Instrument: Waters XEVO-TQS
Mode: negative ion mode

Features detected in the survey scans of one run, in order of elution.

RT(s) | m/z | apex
280 | 166.890 | 2.3e6
280 | 195.954 | 2.0e6
280 | 141.154 | 1.7e6
280 | 154.534 | 1.4e6
280 | 232.956 | 1.2e6
280 | 175.084 | 1.2e6
280 | 255.425 | 1.2e6
280 | 241.278 | 7.6e5
280 | 178.733 | 5.3e5
283 | 94.803 | 3.0e6
283 | 283.272 | 1.4e6
283 | 255.361 | 1.3e6
283 | 232.507 | 1.0e6
283 | 255.489 | 8.6e5
283 | 272.581 | 8.5e5
283 | 203.892 | 7.5e5
286 | 58.439 | 2.0e6
286 | 255.233 | 1.5e6
286 | 274.822 | 1.4e6
286 | 195.634 | 1.4e6
286 | 166.570 | 1.3e6
286 | 120.988 | 1.3e6
286 | 156.711 | 1.1e6
286 | 283.400 | 9.6e5
286 | 164.457 | 8.2e5
286 | 195.442 | 6.9e5
286 | 232.699 | 6.1e5
288 | 197.042 | 2.0e6
288 | 154.854 | 1.9e6
288 | 167.018 | 1.5e6
288 | 166.698 | 1.5e6
288 | 225.082 | 9.4e5
288 | 59.975 | 7.9e5
291 | 173.292 | 2.0e6
291 | 273.029 | 1.2e6
291 | 255.105 | 1.2e6
291 | 179.117 | 1.0e6
291 | 310.990 | 7.4e5
294 | 94.547 | 2.9e6
294 | 172.587 | 2.7e6
294 | 94.931 | 2.6e6
294 | 61.768 | 2.0e6
294 | 217.400 | 1.9e6
294 | 238.013 | 1.6e6
294 | 195.570 | 1.4e6
294 | 156.967 | 1.2e6
294 | 195.378 | 1.1e6
294 | 167.274 | 8.9e5
294 | 242.942 | 8.3e5
296 | 154.662 | 1.7e6
296 | 164.585 | 1.6e6
296 | 232.763 | 1.3e6
296 | 202.036 | 1.0e6
296 | 242.750 | 7.9e5
296 | 158.567 | 5.0e5
299 | 205.749 | 1.8e6
299 | 272.901 | 1.7e6
299 | 166.762 | 1.6e6
299 | 238.205 | 1.5e6
299 | 165.289 | 1.1e6
299 | 201.779 | 8.4e5
301 | 172.907 | 3.9e6
301 | 197.170 | 1.5e6
301 | 141.090 | 1.3e6
301 | 157.095 | 1.1e6
301 | 158.759 | 9.6e5
301 | 166.506 | 9.1e5
301 | 238.141 | 9.1e5
301 | 283.015 | 8.8e5
301 | 173.932 | 7.5e5
301 | 195.890 | 7.4e5
301 | 315.663 | 6.6e5
304 | 172.779 | 4.0e6
304 | 94.675 | 3.2e6
304 | 94.995 | 3.0e6
304 | 155.110 | 2.3e6
304 | 141.026 | 1.3e6
304 | 283.208 | 1.3e6
304 | 237.821 | 9.7e5
304 | 255.169 | 9.1e5
304 | 273.349 | 8.9e5
304 | 209.269 | 8.4e5
307 | 154.726 | 2.7e6
307 | 236.732 | 1.9e6
307 | 233.084 | 1.2e6
307 | 154.470 | 1.1e6
307 | 240.317 | 1.1e6
307 | 202.932 | 1.1e6
307 | 237.757 | 9.9e5
307 | 240.189 | 7.8e5
307 | 233.020 | 7.7e5
307 | 225.018 | 7.3e5
307 | 239.613 | 6.6e5
307 | 239.421 | 5.8e5
309 | 114.458 | 2.0e6
309 | 315.983 | 9.4e5
309 | 248.895 | 9.0e5
309 | 234.492 | 7.7e5
312 | 200.883 | 3.6e6
312 | 196.594 | 2.4e6
